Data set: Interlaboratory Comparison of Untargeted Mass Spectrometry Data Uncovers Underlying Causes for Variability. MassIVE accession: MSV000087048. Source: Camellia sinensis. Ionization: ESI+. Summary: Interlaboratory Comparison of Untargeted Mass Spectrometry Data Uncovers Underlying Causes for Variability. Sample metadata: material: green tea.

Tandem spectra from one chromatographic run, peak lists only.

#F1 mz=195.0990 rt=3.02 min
- w (below 4%): 161.0969,114.9635,114.9465,107.0879,71.9523
- m (4-15%): 177.0562,145.0288,139.0739,139.0663,135.1175,135.0441,133.1009,110.0732,93.0715
- s (15-50%): 179.1085,72.9378
- vs (above 50% of base peak): 138.0675,113.9636

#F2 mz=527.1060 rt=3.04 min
- w (below 4%): 321.0609,273.1165,231.0308,222.0746,220.0308,181.0494,169.0525
- m (4-15%): 375.0705,358.0661,208.0337,163.0410,154.0216
- s (15-50%): 357.0617,219.0294,139.0406
- vs (above 50% of base peak): 207.0294,153.0189

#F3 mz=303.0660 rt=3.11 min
- m (4-15%): 273.0726,235.0490,167.0342,165.0225,152.0510
- s (15-50%): 287.0564,265.0871,262.0361,260.0625,259.0599,231.0671,229.0471,181.0594,163.0403,151.0372,149.0164
- vs (above 50% of base peak): 153.0180,139.0395

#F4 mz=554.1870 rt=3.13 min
- w (below 4%): 416.1396,385.1471,339.0849,282.0992,264.0876,263.1109,139.0401,123.0444
- m (4-15%): 273.0764,205.0493
- s (15-50%): 384.1433,262.1076,251.1109
- vs (above 50% of base peak): 250.1080

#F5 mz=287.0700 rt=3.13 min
- m (4-15%): 269.0923,223.0808,195.0780,163.0393,137.0578
- s (15-50%): 259.0602,255.1019,247.0385,227.1049,225.9753,201.0075,168.9164,163.0749,149.0606
- vs (above 50% of base peak): 195.0978,165.0891,151.0744,139.0389

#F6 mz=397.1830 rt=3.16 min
- m (4-15%): 355.1476,349.1408,337.1407,336.1336,335.1292,308.1061,307.0975,225.0949,213.0914,151.0755
- s (15-50%): 379.1547,351.1231,318.0510,274.1147,243.1007
- vs (above 50% of base peak): 354.1459,273.1110,137.0599

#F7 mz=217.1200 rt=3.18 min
- w (below 4%): 136.9311,112.0482,85.0646,55.0542
- m (4-15%): 199.0980,189.0910,174.0860,156.0747,134.9562,129.0553,127.0755,101.0600,89.0603,83.0492
- s (15-50%): 177.0921
- vs (above 50% of base peak): 173.0820,155.0714,111.0450

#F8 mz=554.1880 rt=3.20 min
- w (below 4%): 340.0911,311.0894,264.1138,253.0348,251.1109,153.0191
- m (4-15%): 385.1466,339.0867,250.1073,217.0493,123.0451
- s (15-50%): 384.1439,263.1111
- vs (above 50% of base peak): 262.1082

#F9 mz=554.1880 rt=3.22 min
- w (below 4%): 311.0921,251.1124,189.0541,153.0179
- m (4-15%): 385.1461,339.0876,253.0342,250.1069,217.0498,123.0443
- s (15-50%): 384.1453,263.1110
- vs (above 50% of base peak): 262.1077

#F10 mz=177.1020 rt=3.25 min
- s (15-50%): 162.0728,151.0362,149.0286,147.0417,145.0272,139.0392,137.0630,134.9560,121.0988,118.0850,97.9906,96.9618,95.9743,93.9738,56.9645
- vs (above 50% of base peak): 139.0006,137.9655,98.9618

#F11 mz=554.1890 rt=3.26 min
- w (below 4%): 385.1475,263.1115
- m (4-15%): 384.1444,262.1075,205.0496
- s (15-50%): 251.1110
- vs (above 50% of base peak): 250.1079

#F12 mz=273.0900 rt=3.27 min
- m (4-15%): 231.0682,227.9566,215.0928,197.9490,193.9393,149.9411,107.0481
- s (15-50%): 193.9294,179.9358,175.1097,163.0364,153.0178,150.9518,147.0455,139.0394
- vs (above 50% of base peak): 195.9382,165.9380,123.0451
